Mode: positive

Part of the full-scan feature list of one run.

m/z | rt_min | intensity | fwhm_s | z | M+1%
513.572 | 2.29 | 1.1e4 | 2 | 3 | 78
750.876 | 2.29 | 9.9e3 | 2 | 2 | 86
446.263 | 2.29 | 9.0e3 | 3 | - | -
298.096 | 2.30 | 1.0e5 | 2 | 1 | 12
136.062 | 2.30 | 3.1e4 | 2 | 1 | 6
239.149 | 2.30 | 2.0e4 | 2 | - | -
320.078 | 2.30 | 1.1e4 | 2 | - | -
330.201 | 2.31 | 1.5e4 | 3 | 1 | 23
348.176 | 2.32 | 2.6e4 | 2 | 1 | 15
346.221 | 2.32 | 1.3e4 | 2 | 1 | 19
485.359 | 2.33 | 5.1e4 | 2 | 1 | 25
229.155 | 2.33 | 2.5e4 | 4 | - | -
148.112 | 2.33 | 1.9e4 | 2 | 1 | 12
120.080 | 2.33 | 9.2e3 | 3 | - | -
205.097 | 2.33 | 1.0e5 | 2 | 1 | 10
170.060 | 2.33 | 9.1e4 | 2 | 1 | 9
188.318 | 2.33 | 5.6e4 | 2 | - | -
143.071 | 2.33 | 5.5e4 | 1 | - | -
159.092 | 2.33 | 5.4e4 | 2 | - | -
117.058 | 2.33 | 5.0e4 | 2 | - | -
132.081 | 2.33 | 4.7e4 | 2 | 1 | 11
115.054 | 2.33 | 4.4e4 | 2 | - | -
289.049 | 2.33 | 3.3e4 | 2 | - | -
142.064 | 2.33 | 2.9e4 | 2 | - | -
130.064 | 2.33 | 2.8e4 | 2 | - | -
243.181 | 2.33 | 2.5e4 | 2 | - | -
243.044 | 2.33 | 1.6e4 | 2 | - | -
306.038 | 2.33 | 1.4e4 | 2 | 1 | 13
447.132 | 2.33 | 1.4e4 | 2 | - | -
160.075 | 2.33 | 1.3e4 | 2 | - | -
373.000 | 2.33 | 8.7e3 | 2 | 1 | 16
227.078 | 2.34 | 2.9e4 | 2 | 1 | 12
438.585 | 2.34 | 1.3e4 | 2 | 3 | 74
476.269 | 2.34 | 1.2e4 | 2 | 2 | 45
414.909 | 2.35 | 5.8e4 | 2 | 3 | 68
317.852 | 2.35 | 1.6e4 | 2 | - | -
621.854 | 2.35 | 1.2e4 | 2 | - | -
622.344 | 2.35 | 1.1e4 | 1 | - | -
440.248 | 2.35 | 1.4e4 | 3 | 2 | 70
422.144 | 2.37 | 1.3e4 | 2 | 2 | 42
